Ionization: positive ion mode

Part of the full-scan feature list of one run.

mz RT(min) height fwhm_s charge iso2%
326.061 0.79 7.5e3 3 - -
236.073 0.79 1.8e4 6 - -
380.994 0.81 9.1e3 6 - -
118.122 0.81 7.1e3 13 - -
412.980 0.81 6.1e3 7 - -
318.165 0.81 5.8e3 6 1 -
180.540 0.81 5.5e3 5 - -
386.042 0.81 5.2e3 8 - -
364.064 0.82 1.7e4 8 - -
346.022 0.82 1.1e4 7 - -
291.987 0.82 5.8e3 12 - -
181.023 0.82 5.7e3 4 - -
171.535 0.82 2.5e4 7 1 4
264.051 0.82 1.1e4 5 2 -
346.018 0.82 1.1e4 4 - -
196.986 0.82 8.1e3 6 - -
402.010 0.82 7.5e3 9 - -
135.030 0.82 6.5e3 9 - -
323.547 0.82 5.2e3 5 - -
113.034 0.83 3.8e4 6 - -
203.007 0.83 1.3e4 4 - -
192.008 0.83 1.1e4 6 - -
323.542 0.83 5.8e3 5 - -
162.530 0.83 1.9e4 6 2 -
317.219 0.83 5.5e3 4 - -
313.051 0.84 1.7e4 6 1 18
210.018 0.84 8.5e3 6 - -
405.058 0.84 5.7e3 5 2 -
280.092 0.84 5.6e3 9 - -
347.036 0.84 9.4e3 7 - -
464.094 0.85 1.4e4 4 1 -
464.100 0.85 1.4e4 3 1 -
283.024 0.85 1.4e4 5 - -
204.062 0.86 1.6e4 4 1 -
118.065 0.86 1.4e4 4 - -
401.101 0.86 9.8e3 3 - -
266.033 0.87 4.2e4 4 - -
121.064 0.87 1.2e4 4 1 -
317.998 0.87 9.0e3 3 1 -
615.207 0.87 8.2e3 5 - -
365.103 0.87 5.3e3 8 - -
220.026 0.88 6.5e3 7 - -
298.044 0.89 7.9e3 3 - -
360.024 0.90 8.6e3 5 - -
344.058 0.90 8.3e3 5 - -
322.075 0.90 8.0e3 5 - -
180.517 0.90 6.5e3 5 - -
189.008 0.91 8.9e3 3 - -
322.079 0.91 8.5e3 3 - -
189.521 0.91 5.8e3 5 - -
216.053 0.92 2.1e4 3 1 -
132.102 0.92 2.3e4 3 1 -
86.096 0.92 2.1e4 3 1 -
248.149 0.94 1.6e4 7 - -
255.942 0.94 5.7e3 2 - -
257.975 0.95 5.8e3 8 1 -
236.073 0.96 2.1e4 5 - -
302.154 0.96 7.8e3 6 - -
203.035 0.96 6.1e3 7 - -
273.955 0.96 8.6e3 18 - -
118.122 0.96 5.8e3 5 - -
290.945 0.96 5.2e3 8 - -
176.037 0.97 1.3e4 4 - -
275.569 0.98 5.8e3 4 - -
275.566 0.99 6.1e3 4 - -
432.235 0.99 1.7e4 3 1 -
233.046 0.99 9.3e3 2 - -
432.240 1.00 2.1e4 3 - -
301.143 1.00 2.1e4 3 - -
347.149 1.00 1.9e4 3 1 5
319.154 1.00 1.6e4 3 1 -
399.110 1.00 1.0e4 3 1 -
300.007 1.00 8.5e3 4 - -
364.137 1.00 6.6e3 3 - -
275.090 1.00 6.4e3 4 - -
470.185 1.00 1.2e4 3 - -
200.076 1.00 8.5e3 4 - -
268.016 1.01 5.9e3 3 - -
88.951 1.02 3.4e4 1 - -
140.999 1.02 2.6e4 2 - -
198.938 1.02 2.0e4 1 - -
231.906 1.02 1.1e4 1 - -
259.988 1.02 8.8e3 2 - -
77.041 1.02 6.7e3 1 - -
385.128 1.03 1.0e4 6 - -
651.104 1.03 3.3e4 5 1 12
635.136 1.03 1.5e4 5 1 24
308.584 1.03 1.3e4 4 - -
298.572 1.04 1.5e4 4 - -
353.017 1.04 6.9e3 5 1 -
130.050 1.04 1.9e4 4 - -
318.070 1.04 1.8e4 5 2 -
355.073 1.04 1.8e4 4 - -
337.042 1.04 1.6e4 6 2 -
538.126 1.04 1.0e4 5 1 15
217.707 1.04 7.7e3 3 - -
269.569 1.04 7.2e3 4 - -
334.042 1.04 6.8e3 5 2 -
409.085 1.04 6.7e3 4 1 -
267.056 1.04 6.6e3 4 - -
